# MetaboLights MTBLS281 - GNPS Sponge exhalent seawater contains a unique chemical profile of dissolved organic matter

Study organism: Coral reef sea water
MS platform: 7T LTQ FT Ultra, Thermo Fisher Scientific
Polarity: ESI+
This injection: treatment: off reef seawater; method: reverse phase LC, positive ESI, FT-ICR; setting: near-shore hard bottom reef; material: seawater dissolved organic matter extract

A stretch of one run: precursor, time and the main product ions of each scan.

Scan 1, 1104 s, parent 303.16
[177.0244, 54]
[189.0552, 33]
[200.9750, 89]
[203.0005, 113]
[205.0915, 40]
[217.0532, 33]
[219.0573, 38]
[223.2438, 42]
[225.1250, 75]
[227.0069, 156]
[229.0878, 36]
[241.0771, 35]
[243.1155, 202]
[245.1267, 392]
[247.1926, 42]
[257.0921, 160]
[259.1432, 53]
[261.0559, 619]
[267.1151, 133]
[275.0976, 89]
[284.1720, 72]
[285.0857, 999]

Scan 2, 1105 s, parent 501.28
[323.2279, 40]
[337.2854, 36]
[355.1125, 27]
[356.2357, 26]
[357.0065, 26]
[373.1399, 310]
[387.1979, 45]
[391.3488, 40]
[395.1320, 31]
[419.2369, 46]
[437.2368, 112]
[439.2049, 69]
[441.1901, 86]
[454.0978, 30]
[455.1818, 186]
[456.1780, 85]
[457.1109, 67]
[460.8108, 31]
[465.1035, 331]
[466.0894, 35]
[483.0868, 999]
[483.8647, 192]

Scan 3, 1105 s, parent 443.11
[159.0202, 24]
[227.1569, 25]
[251.0464, 34]
[255.1104, 46]
[297.0445, 133]
[298.2268, 48]
[305.1181, 23]
[315.1571, 126]
[316.3015, 39]
[379.1290, 33]
[381.2778, 24]
[383.2527, 39]
[385.2048, 21]
[397.2181, 136]
[398.2336, 21]
[399.2439, 25]
[407.1696, 111]
[414.8387, 21]
[424.0849, 151]
[425.1054, 999]

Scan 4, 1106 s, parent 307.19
[201.0343, 21]
[209.2058, 36]
[219.2366, 21]
[225.1453, 33]
[229.1058, 20]
[233.0716, 36]
[243.1382, 70]
[245.1486, 21]
[247.0793, 103]
[251.0535, 35]
[253.0084, 44]
[261.0250, 184]
[263.0952, 37]
[265.0924, 21]
[271.1638, 162]
[275.0656, 37]
[279.1118, 32]
[288.3419, 35]
[289.1037, 999]
[290.0145, 34]

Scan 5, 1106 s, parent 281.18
[121.0198, 22]
[123.0855, 25]
[163.0511, 32]
[167.1461, 27]
[195.1679, 25]
[203.1010, 21]
[207.1749, 42]
[209.1951, 26]
[211.1559, 30]
[217.2545, 35]
[221.0563, 69]
[223.0264, 65]
[225.1653, 54]
[235.0480, 160]
[237.1290, 78]
[239.1267, 125]
[245.2058, 117]
[249.0313, 39]
[251.2134, 41]
[253.0798, 83]
[263.0555, 999]
[263.7759, 38]

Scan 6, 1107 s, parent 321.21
[201.1772, 30]
[207.1971, 29]
[221.0738, 26]
[225.1982, 27]
[231.2198, 30]
[233.1172, 72]
[243.1756, 39]
[245.1586, 28]
[247.2205, 43]
[257.2163, 53]
[259.1471, 34]
[261.0696, 32]
[262.8452, 28]
[265.0308, 32]
[267.1982, 42]
[275.0639, 128]
[277.0627, 36]
[279.1562, 56]
[285.2143, 185]
[291.0854, 30]
[293.0409, 49]
[303.0770, 999]

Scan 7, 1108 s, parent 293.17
[149.1568, 25]
[193.1073, 23]
[195.0531, 24]
[199.0797, 27]
[211.1751, 22]
[215.1223, 31]
[219.1005, 105]
[220.2164, 68]
[229.2743, 35]
[232.9671, 48]
[237.2179, 64]
[239.1478, 24]
[247.0432, 154]
[249.1308, 60]
[251.1103, 61]
[257.0815, 139]
[261.0558, 53]
[265.3224, 56]
[274.0877, 21]
[275.1466, 999]
[276.0799, 71]

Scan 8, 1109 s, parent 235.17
[107.0234, 44]
[120.9345, 21]
[123.0908, 47]
[133.1189, 62]
[135.0538, 39]
[159.1863, 26]
[161.0595, 80]
[165.0936, 54]
[175.0502, 187]
[177.1409, 48]
[179.0534, 234]
[189.1609, 153]
[191.0545, 39]
[193.1618, 95]
[194.0524, 23]
[199.1761, 85]
[207.0398, 112]
[217.0866, 999]
[218.0290, 41]

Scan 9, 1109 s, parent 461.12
[297.0913, 41]
[315.3069, 50]
[317.1214, 35]
[333.0948, 154]
[334.1778, 49]
[355.1855, 43]
[356.8465, 43]
[389.1104, 39]
[397.1581, 80]
[399.1789, 36]
[400.1148, 42]
[401.1877, 61]
[403.3798, 36]
[415.1342, 210]
[416.2382, 41]
[417.1330, 121]
[424.2182, 87]
[425.0700, 186]
[441.7090, 80]
[442.2736, 344]
[443.1759, 999]
[444.1537, 54]

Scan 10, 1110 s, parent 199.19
[68.9520, 70]
[70.0240, 64]
[81.0159, 87]
[82.9289, 97]
[83.9753, 121]
[97.0444, 103]
[97.9356, 132]
[99.8921, 78]
[108.1382, 63]
[113.9889, 69]
[122.0543, 102]
[124.1635, 98]
[129.0441, 104]
[139.0813, 120]
[143.1662, 97]
[152.9525, 107]
[157.1470, 285]
[158.0890, 186]
[163.0855, 180]
[166.9721, 69]
[181.0654, 999]
[184.1286, 118]

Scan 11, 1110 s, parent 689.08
[214.9857, 70]
[381.2076, 65]
[391.2013, 99]
[503.1069, 59]
[557.2498, 59]
[560.5496, 69]
[561.3492, 260]
[579.3853, 100]
[601.4658, 63]
[616.3495, 67]
[624.8546, 103]
[625.4042, 74]
[628.8261, 126]
[642.5931, 64]
[643.2943, 104]
[644.3543, 141]
[645.2889, 170]
[652.0182, 294]
[653.2985, 330]
[670.1971, 438]
[671.0907, 999]
[672.0527, 62]

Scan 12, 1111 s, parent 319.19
[163.1366, 26]
[173.0900, 46]
[192.1699, 27]
[205.1742, 24]
[217.1936, 32]
[231.2271, 37]
[237.0823, 36]
[239.1826, 26]
[241.1558, 44]
[245.1480, 48]
[247.0705, 26]
[255.1886, 51]
[257.1364, 55]
[259.0762, 75]
[263.1615, 24]
[273.1357, 248]
[275.1568, 38]
[277.1377, 26]
[283.2372, 211]
[291.1412, 53]
[301.1494, 999]
[302.0602, 51]

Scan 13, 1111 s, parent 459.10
[247.1654, 43]
[289.1151, 56]
[313.1972, 75]
[330.0426, 37]
[331.0645, 147]
[332.0152, 557]
[359.0434, 37]
[395.2554, 109]
[397.2491, 98]
[399.2638, 52]
[401.2516, 52]
[405.1466, 55]
[412.0910, 50]
[413.1357, 232]
[414.3147, 51]
[417.0138, 41]
[421.1369, 36]
[422.3610, 63]
[423.2429, 257]
[440.1851, 403]
[441.1881, 999]
[441.9007, 71]

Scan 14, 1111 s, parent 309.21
[203.1549, 20]
[206.9335, 24]
[211.1512, 21]
[217.1237, 20]
[223.1289, 25]
[231.0974, 30]
[239.2751, 20]
[245.1208, 38]
[247.2462, 42]
[249.2412, 76]
[253.1385, 47]
[263.0776, 113]
[264.0090, 33]
[265.0576, 68]
[267.2317, 49]
[273.1454, 182]
[277.1680, 46]
[281.2354, 71]
[290.2249, 35]
[291.0267, 999]
[292.1737, 54]

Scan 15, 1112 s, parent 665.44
[421.1799, 60]
[423.2201, 85]
[430.4838, 52]
[439.4528, 76]
[455.9070, 74]
[491.4413, 61]
[503.1201, 61]
[537.2347, 108]
[538.2151, 100]
[549.5709, 79]
[577.1196, 84]
[585.4165, 90]
[601.5391, 73]
[602.7738, 104]
[607.4368, 315]
[609.2198, 60]
[619.2030, 155]
[621.0866, 87]
[629.0320, 242]
[636.1593, 60]
[647.1104, 999]
[648.0718, 216]

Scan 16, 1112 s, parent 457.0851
[209.1105, 40]
[237.1400, 81]
[260.9821, 51]
[265.2868, 48]
[283.0716, 232]
[293.1924, 53]
[301.1664, 76]
[311.2117, 575]
[312.0919, 58]
[329.0188, 636]
[330.2172, 93]
[377.1186, 44]
[393.1768, 108]
[394.1099, 43]
[395.2640, 54]
[397.2146, 62]
[411.0096, 282]
[412.2631, 56]
[413.2024, 115]
[421.1599, 228]
[438.3282, 270]
[439.1308, 999]

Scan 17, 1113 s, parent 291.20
[123.1119, 53]
[175.1252, 31]
[184.9276, 33]
[193.1978, 33]
[195.0635, 38]
[213.1230, 31]
[217.0373, 59]
[227.1770, 50]
[229.1768, 36]
[231.0262, 111]
[233.0068, 63]
[235.1269, 45]
[245.0325, 245]
[246.1322, 35]
[247.1894, 81]
[249.0210, 63]
[255.1500, 127]
[258.9681, 48]
[261.1088, 32]
[263.2183, 45]
[273.1070, 999]
[274.0703, 40]

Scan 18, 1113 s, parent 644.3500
[245.1743, 112]
[257.2332, 97]
[283.0308, 214]
[301.1412, 489]
[332.9844, 283]
[516.4454, 176]
[517.1517, 342]
[544.1448, 108]
[561.7983, 189]
[562.3902, 359]
[566.2913, 228]
[580.3760, 158]
[584.1506, 167]
[594.1259, 275]
[598.3276, 128]
[599.3580, 233]
[606.4099, 157]
[608.9597, 95]
[612.3171, 338]
[618.8821, 98]
[626.0872, 999]
[627.1840, 453]

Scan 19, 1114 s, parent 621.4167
[331.1727, 96]
[332.2043, 68]
[433.3497, 95]
[447.3708, 109]
[465.1169, 68]
[493.4004, 215]
[494.2567, 66]
[524.2650, 67]
[541.2131, 75]
[545.3123, 85]
[559.1903, 69]
[561.3668, 106]
[562.1872, 168]
[563.3655, 337]
[567.0704, 101]
[584.1905, 80]
[585.2957, 170]
[586.0672, 130]
[590.3503, 77]
[594.2046, 132]
[603.1089, 999]
[604.0996, 203]

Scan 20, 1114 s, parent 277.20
[149.9702, 26]
[171.0869, 811]
[177.0905, 25]
[178.9746, 29]
[189.1356, 25]
[202.9488, 71]
[207.0329, 36]
[213.2301, 37]
[215.1270, 25]
[217.1266, 122]
[219.1273, 25]
[221.1003, 50]
[221.9363, 104]
[231.0544, 188]
[233.0189, 46]
[235.1653, 999]
[241.1804, 62]
[245.1367, 60]
[249.2013, 116]
[259.0828, 888]
[260.1582, 40]
[262.1994, 21]

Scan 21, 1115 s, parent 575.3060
[383.2891, 48]
[387.2128, 158]
[397.3423, 20]
[401.2731, 71]
[415.3230, 46]
[429.1863, 24]
[447.1654, 106]
[448.3592, 35]
[485.0683, 27]
[503.3604, 29]
[511.1458, 46]
[512.3039, 26]
[513.2693, 44]
[515.2664, 26]
[521.1137, 21]
[529.2549, 53]
[539.0747, 519]
[539.9816, 43]
[556.1555, 90]
[557.0439, 999]
[558.2330, 89]

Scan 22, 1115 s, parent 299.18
[148.9557, 45]
[171.0601, 31]
[173.1804, 35]
[185.1597, 31]
[187.0100, 27]
[191.0593, 29]
[196.9021, 29]
[199.1002, 26]
[200.9878, 39]
[211.0079, 56]
[215.0715, 43]
[225.1218, 78]
[239.1764, 89]
[243.0378, 57]
[253.2486, 200]
[257.2108, 60]
[263.1832, 72]
[271.2333, 157]
[280.2214, 80]
[281.0657, 999]
[281.9701, 56]
[284.0761, 49]

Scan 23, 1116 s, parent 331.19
[189.0605, 25]
[203.1945, 48]
[203.9749, 25]
[211.0344, 25]
[233.0513, 22]
[239.2358, 50]
[243.1055, 24]
[247.0342, 23]
[257.0805, 34]
[259.2785, 23]
[267.1280, 100]
[271.0182, 93]
[273.0759, 51]
[285.1679, 256]
[287.1414, 41]
[295.0717, 156]
[299.1082, 37]
[303.0453, 84]
[313.0916, 999]
[314.0899, 43]

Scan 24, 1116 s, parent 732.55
[387.0125, 196]
[423.2315, 128]
[450.3326, 88]
[468.4861, 115]
[495.0720, 89]
[534.9156, 107]
[604.1023, 88]
[605.0484, 503]
[632.4431, 157]
[637.2133, 155]
[661.1559, 95]
[668.9269, 203]
[670.1301, 124]
[675.8185, 124]
[678.9293, 103]
[688.3904, 224]
[694.7309, 130]
[696.7079, 106]
[697.2515, 358]
[704.0156, 111]
[714.2510, 999]
[715.2197, 332]

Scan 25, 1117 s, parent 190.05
[129.9881, 20]
[134.1185, 30]
[144.1362, 84]
[147.1881, 28]
[148.1527, 86]
[148.9873, 999]
[157.1399, 30]
[158.1303, 27]
[162.0311, 253]
[170.9437, 22]
[171.9778, 392]
[173.0382, 119]
[174.9700, 24]

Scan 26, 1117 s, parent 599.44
[174.9203, 71]
[233.0360, 104]
[291.0183, 57]
[348.9096, 44]
[375.3788, 47]
[406.8541, 76]
[453.2338, 86]
[471.4173, 63]
[471.9572, 76]
[517.2952, 62]
[519.4238, 44]
[535.3248, 87]
[537.2988, 86]
[538.2670, 55]
[539.3359, 86]
[541.0038, 88]
[545.0370, 119]
[555.2207, 82]
[556.2529, 78]
[563.2072, 137]
[581.0939, 999]
[582.1684, 192]

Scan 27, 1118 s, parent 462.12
[298.0564, 115]
[315.0154, 242]
[316.1837, 221]
[319.1517, 47]
[332.9813, 41]
[334.1138, 65]
[334.9956, 69]
[345.2433, 50]
[381.1995, 42]
[397.1972, 88]
[399.0945, 87]
[401.2039, 53]
[407.3101, 56]
[415.3017, 95]
[416.2047, 42]
[417.1341, 202]
[425.0944, 252]
[426.1001, 253]
[442.8961, 999]
[443.4903, 479]
[444.1389, 746]
[445.1248, 90]

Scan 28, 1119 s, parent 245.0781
[108.9073, 42]
[120.0076, 45]
[121.0486, 75]
[125.9941, 40]
[147.1339, 66]
[159.1637, 52]
[161.0326, 72]
[171.1164, 58]
[175.0980, 75]
[185.0660, 147]
[187.1797, 82]
[189.0643, 73]
[197.9897, 47]
[199.0886, 112]
[201.1612, 89]
[202.1362, 89]
[203.1614, 172]
[208.8646, 42]
[217.1054, 446]
[226.1756, 159]
[227.0959, 999]
[228.0665, 186]

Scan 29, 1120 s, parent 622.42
[319.1590, 16]
[389.2230, 15]
[495.0617, 19]
[506.5174, 19]
[523.5145, 16]
[546.4709, 16]
[556.9490, 19]
[559.2466, 15]
[562.2628, 23]
[563.3701, 42]
[564.5061, 19]
[569.1712, 21]
[575.9329, 15]
[578.1541, 24]
[586.1419, 35]
[587.0396, 27]
[590.5314, 17]
[604.0998, 72]
[604.6271, 31]
[605.2020, 36]
[620.8315, 22]
[622.4158, 999]

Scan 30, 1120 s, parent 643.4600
[299.1452, 45]
[321.0050, 69]
[333.1064, 47]
[354.8132, 51]
[469.0306, 51]
[483.3477, 53]
[515.1240, 248]
[516.2864, 138]
[517.1652, 80]
[540.4304, 43]
[565.1766, 80]
[581.1107, 91]
[583.1005, 74]
[589.1851, 69]
[599.3485, 109]
[600.1415, 63]
[607.0426, 312]
[607.6213, 63]
[608.1284, 46]
[615.9178, 54]
[625.0462, 999]
[625.8399, 320]

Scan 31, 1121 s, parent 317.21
[163.0643, 21]
[173.1612, 30]
[181.1807, 28]
[189.1673, 22]
[206.9883, 21]
[211.1908, 22]
[213.0674, 26]
[215.1742, 28]
[228.9886, 32]
[233.0362, 32]
[239.0970, 50]
[243.0888, 28]
[253.0806, 40]
[257.1111, 88]
[271.0792, 197]
[281.1003, 158]
[289.0350, 28]
[299.1361, 999]

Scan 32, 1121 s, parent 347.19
[221.1941, 31]
[227.2709, 34]
[245.1344, 37]
[255.2638, 35]
[265.2448, 33]
[267.2020, 26]
[271.1711, 24]
[273.0740, 30]
[283.2291, 108]
[285.1811, 77]
[286.2448, 40]
[287.1360, 122]
[289.2196, 41]
[291.1212, 32]
[301.1707, 223]
[302.3381, 30]
[303.2392, 92]
[311.0737, 242]
[317.2544, 27]
[328.1640, 76]
[329.1028, 999]
[330.0705, 27]

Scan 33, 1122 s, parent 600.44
[174.9458, 75]
[233.1230, 90]
[291.7167, 100]
[349.0723, 58]
[407.0447, 69]
[434.3551, 84]
[454.3526, 150]
[472.0946, 139]
[473.0613, 180]
[512.1826, 62]
[536.4576, 79]
[538.4161, 77]
[539.3414, 132]
[554.3333, 92]
[555.0173, 173]
[556.3640, 57]
[557.2980, 83]
[564.1594, 189]
[565.1741, 154]
[582.1930, 999]
[583.2174, 336]
[583.7700, 61]

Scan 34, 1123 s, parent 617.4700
[282.3252, 48]
[290.9655, 68]
[343.1767, 119]
[348.9883, 45]
[370.0414, 82]
[388.9829, 60]
[407.0007, 68]
[416.9938, 101]
[454.1872, 45]
[470.7809, 153]
[489.3910, 74]
[490.5094, 88]
[542.5292, 45]
[554.1002, 54]
[563.3338, 61]
[571.2084, 165]
[573.2488, 128]
[581.0881, 155]
[581.8409, 87]
[598.9985, 999]
[599.6095, 306]
[600.2270, 547]

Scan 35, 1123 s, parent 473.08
[285.2010, 28]
[345.2040, 105]
[346.1463, 190]
[349.1436, 28]
[391.1975, 30]
[409.0529, 67]
[410.2294, 37]
[411.2261, 51]
[413.0548, 36]
[415.1733, 31]
[419.1394, 49]
[425.1396, 40]
[426.1958, 45]
[427.0982, 169]
[428.2619, 66]
[429.1691, 51]
[431.2692, 157]
[436.2546, 101]
[437.1356, 213]
[445.0647, 38]
[454.0546, 260]
[455.0887, 999]

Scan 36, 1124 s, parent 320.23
[134.9140, 26]
[136.0390, 34]
[181.1153, 37]
[182.2089, 29]
[183.1536, 23]
[184.0884, 60]
[190.0105, 24]
[196.1638, 35]
[197.1267, 52]
[198.0502, 120]
[210.1523, 61]
[212.2535, 36]
[224.1295, 98]
[226.1342, 51]
[242.1824, 106]
[256.1998, 157]
[266.1434, 121]
[274.2697, 49]
[278.1997, 34]
[284.1354, 531]
[302.1833, 999]
[303.0984, 32]

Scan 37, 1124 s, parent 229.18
[151.1138, 23]
[155.0237, 35]
[169.2104, 26]
[170.0746, 28]
[171.1148, 28]
[172.9298, 28]
[183.1478, 55]
[187.1525, 46]
[193.1042, 37]
[201.0144, 111]
[211.1204, 999]
[212.1468, 25]

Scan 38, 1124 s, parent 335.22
[189.0488, 29]
[190.2161, 25]
[205.0940, 33]
[223.0310, 25]
[239.1334, 27]
[243.1037, 43]
[247.1054, 24]
[261.1484, 65]
[263.2581, 26]
[271.2148, 55]
[273.2595, 37]
[275.1466, 155]
[277.0531, 23]
[281.1942, 32]
[289.0835, 215]
[293.1459, 29]
[299.0929, 167]
[303.1686, 29]
[305.2068, 23]
[307.1011, 63]
[317.0931, 999]
[318.2152, 31]

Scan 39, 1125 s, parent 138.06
[56.9658, 21]
[68.9800, 133]
[82.0139, 58]
[96.0268, 999]
[110.0824, 316]
[111.0558, 87]
[120.0208, 335]
[120.9961, 114]
[122.8390, 82]

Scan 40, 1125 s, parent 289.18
[149.0179, 58]
[151.0804, 38]
[189.0034, 78]
[191.0200, 137]
[211.1904, 24]
[213.1754, 28]
[225.1969, 26]
[229.1812, 62]
[231.1389, 21]
[233.1444, 21]
[243.1758, 101]
[245.1560, 24]
[247.0916, 23]
[253.1597, 41]
[261.1451, 31]
[271.1516, 999]

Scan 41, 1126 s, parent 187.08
[60.9017, 47]
[82.0642, 40]
[87.9997, 119]
[90.9904, 81]
[96.9106, 40]
[104.9236, 163]
[115.0284, 55]
[126.9122, 95]
[128.9810, 48]
[131.0412, 394]
[140.9095, 120]
[142.9748, 92]
[143.8810, 100]
[145.0603, 572]
[145.8863, 191]
[150.9126, 64]
[155.1326, 75]
[159.0806, 341]
[168.0976, 51]
[169.0589, 999]
[170.1138, 92]
[172.1661, 145]

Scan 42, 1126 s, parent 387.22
[118.9505, 29]
[129.1228, 34]
[131.0274, 78]
[133.1120, 33]
[144.9946, 76]
[147.1095, 37]
[158.9602, 45]
[180.9919, 27]
[187.2093, 24]
[203.1478, 30]
[213.2113, 31]
[227.1120, 86]
[241.1874, 29]
[255.1375, 49]
[273.2034, 166]
[305.2399, 46]
[308.9639, 27]
[341.2405, 84]
[343.1353, 36]
[351.2904, 63]
[355.2221, 24]
[369.0791, 999]

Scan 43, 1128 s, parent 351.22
[208.9720, 24]
[217.0861, 26]
[237.2427, 34]
[245.0551, 40]
[257.1667, 26]
[259.2661, 22]
[263.1552, 34]
[280.1580, 22]
[287.1646, 47]
[289.2084, 29]
[291.2961, 45]
[305.1598, 131]
[306.1476, 31]
[307.2299, 42]
[309.0605, 21]
[315.1023, 160]
[323.1235, 58]
[332.1002, 41]
[333.0589, 999]
[333.9958, 80]

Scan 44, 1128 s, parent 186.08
[59.9797, 37]
[98.0056, 34]
[116.1400, 28]
[126.0759, 245]
[127.0841, 64]
[129.9407, 24]
[138.0695, 136]
[140.0721, 81]
[142.1060, 39]
[143.0748, 42]
[144.0833, 337]
[158.1034, 73]
[167.9926, 999]
[169.0752, 40]
[171.0364, 23]

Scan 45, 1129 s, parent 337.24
[191.1860, 26]
[215.0498, 156]
[221.0625, 41]
[263.1401, 87]
[263.9324, 26]
[273.1984, 38]
[275.2063, 22]
[277.1265, 89]
[283.2542, 93]
[291.0570, 130]
[293.1738, 49]
[300.9851, 593]
[309.2219, 54]
[319.1105, 999]
[320.1032, 39]

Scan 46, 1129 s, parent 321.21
[135.9569, 29]
[219.1651, 53]
[221.1336, 31]
[225.0952, 26]
[229.2543, 26]
[241.2236, 25]
[242.9443, 32]
[257.2176, 35]
[259.1826, 35]
[261.0279, 65]
[263.2152, 26]
[266.9525, 34]
[273.1122, 29]
[275.1065, 163]
[277.1994, 33]
[279.1163, 25]
[284.0993, 27]
[285.1376, 209]
[289.1670, 29]
[293.1508, 35]
[302.2377, 78]
[303.1036, 999]

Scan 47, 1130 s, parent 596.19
[235.2970, 70]
[388.9973, 157]
[407.3762, 59]
[432.3193, 259]
[450.1143, 999]
[455.1003, 98]
[468.3291, 167]
[469.1106, 53]
[514.9722, 95]
[515.4873, 80]
[531.5417, 46]
[533.2448, 84]
[550.3302, 148]
[551.1248, 222]
[552.4119, 81]
[559.2585, 68]
[560.2297, 129]
[561.0213, 113]
[563.1235, 46]
[577.1428, 304]
[578.1105, 917]
[579.4655, 106]

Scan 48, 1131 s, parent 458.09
[191.1170, 51]
[205.1587, 53]
[209.1700, 70]
[247.0680, 36]
[265.1574, 41]
[283.0748, 122]
[284.0753, 37]
[301.2148, 75]
[311.1256, 286]
[312.2065, 169]
[313.2825, 36]
[329.2120, 548]
[330.1217, 349]
[397.3304, 41]
[411.0713, 120]
[412.0238, 131]
[413.1158, 65]
[421.1010, 109]
[422.1303, 90]
[439.0315, 999]
[440.1330, 516]
[440.8025, 37]

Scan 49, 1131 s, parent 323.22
[133.1194, 30]
[187.1222, 26]
[203.1383, 35]
[213.2101, 46]
[215.1978, 27]
[231.0296, 90]
[237.2365, 32]
[249.1004, 42]
[254.9613, 33]
[259.1555, 39]
[263.1234, 66]
[266.9518, 36]
[268.1635, 36]
[269.2082, 25]
[277.0448, 132]
[279.1187, 45]
[281.1674, 30]
[287.0565, 195]
[291.0814, 32]
[295.1113, 47]
[305.0649, 999]
[306.0842, 33]

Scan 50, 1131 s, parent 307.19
[115.0263, 26]
[116.9967, 35]
[173.0285, 137]
[178.9154, 39]
[180.0834, 39]
[191.1034, 30]
[195.0231, 28]
[207.0303, 28]
[219.1573, 36]
[229.1790, 42]
[231.0985, 33]
[233.0378, 41]
[243.1580, 41]
[247.1543, 357]
[249.1327, 40]
[261.0953, 139]
[262.9872, 26]
[271.2055, 172]
[275.0919, 41]
[279.1637, 39]
[288.2241, 52]
[289.0858, 999]

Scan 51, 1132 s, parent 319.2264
[135.0911, 70]
[147.1413, 31]
[157.0865, 32]
[181.0648, 52]
[183.0774, 100]
[189.0623, 32]
[195.0690, 38]
[197.0267, 135]
[199.0058, 27]
[209.1151, 65]
[211.0924, 25]
[213.1089, 27]
[223.1270, 101]
[225.0859, 66]
[241.1185, 78]
[255.1903, 112]
[259.1345, 25]
[265.2116, 114]
[273.1487, 42]
[277.1664, 29]
[283.1685, 422]
[301.1551, 999]

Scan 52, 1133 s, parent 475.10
[329.1604, 76]
[347.1957, 87]
[385.2954, 30]
[386.2205, 28]
[391.2769, 30]
[393.1277, 55]
[411.0251, 103]
[412.1725, 56]
[415.3069, 34]
[417.2588, 47]
[421.3735, 54]
[428.2098, 31]
[429.1010, 194]
[430.2042, 61]
[432.2219, 48]
[438.2025, 47]
[439.0880, 259]
[440.4252, 35]
[443.0551, 51]
[456.1621, 513]
[457.1339, 999]
[457.9916, 39]

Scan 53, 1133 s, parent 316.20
[121.1132, 23]
[234.0251, 42]
[235.2946, 35]
[237.0334, 25]
[242.1026, 29]
[252.1816, 144]
[256.2561, 36]
[257.2123, 30]
[260.1450, 29]
[262.2736, 28]
[270.0760, 231]
[271.0964, 52]
[272.2299, 60]
[273.8769, 53]
[280.2652, 102]
[281.2193, 49]
[284.2608, 46]
[288.1940, 33]
[289.2823, 28]
[298.0921, 999]
[299.1581, 97]
[301.1002, 27]

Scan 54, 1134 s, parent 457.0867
[190.9546, 87]
[205.0913, 85]
[209.0532, 92]
[237.1637, 57]
[247.2102, 54]
[249.0346, 69]
[283.2028, 276]
[301.2048, 89]
[311.0954, 710]
[312.0789, 112]
[329.1069, 783]
[330.0830, 97]
[369.2509, 53]
[371.2222, 51]
[392.9327, 67]
[410.2500, 52]
[411.0373, 301]
[413.4384, 169]
[420.3479, 59]
[421.2197, 169]
[438.2590, 345]
[439.0680, 999]

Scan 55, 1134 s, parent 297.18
[119.0025, 107]
[133.0017, 93]
[144.9142, 73]
[147.0969, 55]
[157.0304, 92]
[159.1253, 129]
[171.0013, 101]
[183.1345, 74]
[195.0122, 74]
[197.0816, 55]
[202.9382, 56]
[209.2025, 82]
[211.0766, 77]
[237.1462, 248]
[241.0423, 79]
[251.1341, 787]
[253.1198, 305]
[255.1381, 139]
[261.1532, 92]
[269.2552, 86]
[279.1118, 999]
[280.0909, 54]

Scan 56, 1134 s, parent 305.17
[162.9896, 411]
[177.1372, 24]
[193.0784, 28]
[203.0049, 27]
[207.1607, 31]
[227.1033, 22]
[229.2580, 25]
[231.0795, 22]
[241.2364, 36]
[245.1561, 54]
[247.0749, 100]
[259.0724, 114]
[261.1369, 45]
[263.1949, 38]
[269.1099, 109]
[273.0196, 27]
[277.0721, 48]
[286.0909, 53]
[287.1219, 999]
[288.0135, 27]

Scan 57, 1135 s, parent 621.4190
[331.3283, 61]
[389.1836, 90]
[430.4715, 39]
[447.2552, 84]
[483.2384, 71]
[487.4231, 43]
[493.3842, 53]
[494.2293, 49]
[505.3823, 107]
[539.1661, 38]
[545.2333, 42]
[561.1447, 47]
[563.3591, 155]
[564.7109, 39]
[567.0189, 45]
[575.3397, 83]
[576.3507, 108]
[577.4759, 40]
[585.1971, 166]
[603.1965, 999]
[604.1386, 256]

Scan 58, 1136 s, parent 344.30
[240.2044, 240]
[241.1749, 999]
[298.2274, 34]
[299.2278, 22]
[308.2371, 31]
[326.1890, 219]
[327.2463, 37]

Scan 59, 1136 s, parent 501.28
[297.2807, 41]
[315.2075, 30]
[353.1685, 31]
[369.2654, 42]
[373.1105, 177]
[401.4016, 32]
[409.3578, 35]
[423.1210, 53]
[427.2807, 28]
[437.2762, 36]
[441.2562, 81]
[447.2623, 32]
[454.7296, 24]
[455.3483, 73]
[456.2952, 43]
[457.2452, 103]
[465.1882, 276]
[466.1142, 24]
[473.3736, 40]
[482.2745, 32]
[483.1371, 999]
[484.2377, 128]

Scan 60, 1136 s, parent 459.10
[255.0263, 38]
[265.1023, 68]
[283.1166, 112]
[295.1923, 43]
[301.1052, 39]
[303.1015, 38]
[313.1163, 59]
[331.1067, 184]
[332.2030, 57]
[363.3138, 40]
[395.2261, 104]
[397.1096, 51]
[401.0135, 48]
[412.2963, 83]
[413.1392, 229]
[414.1027, 50]
[415.0932, 49]
[422.3042, 41]
[423.2200, 180]
[429.2572, 41]
[440.2012, 320]
[441.1489, 999]

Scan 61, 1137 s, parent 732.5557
[345.3007, 61]
[384.2896, 82]
[413.1489, 56]
[458.0801, 101]
[490.3980, 84]
[551.0310, 78]
[586.4120, 125]
[593.3058, 66]
[604.9754, 88]
[616.0598, 67]
[652.9746, 72]
[664.0595, 64]
[668.5181, 66]
[670.3493, 65]
[679.3171, 201]
[686.2281, 91]
[688.1124, 60]
[696.4725, 116]
[697.0079, 207]
[710.3655, 118]
[714.0507, 999]
[715.1695, 383]

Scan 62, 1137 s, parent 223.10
[120.9817, 57]
[135.0322, 129]
[149.0164, 31]
[159.2082, 24]
[163.0872, 140]
[164.1861, 29]
[164.8993, 69]
[166.9934, 26]
[176.9671, 999]
[178.1091, 52]
[181.0591, 66]
[187.0355, 25]
[194.1844, 24]
[195.0055, 122]
[204.1290, 66]
[205.0163, 520]
[206.0645, 63]
[207.9995, 22]
[223.0995, 210]

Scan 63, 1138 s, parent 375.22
[175.0406, 24]
[229.0797, 44]
[230.1571, 110]
[245.2441, 24]
[247.0672, 38]
[248.0531, 31]
[273.2208, 24]
[297.1255, 51]
[311.2448, 48]
[313.2224, 46]
[315.0860, 24]
[328.3571, 38]
[329.1466, 163]
[331.1449, 57]
[333.1151, 26]
[338.3062, 40]
[339.0969, 207]
[343.0552, 37]
[347.3007, 36]
[356.3383, 96]
[357.1182, 999]
[358.0306, 53]
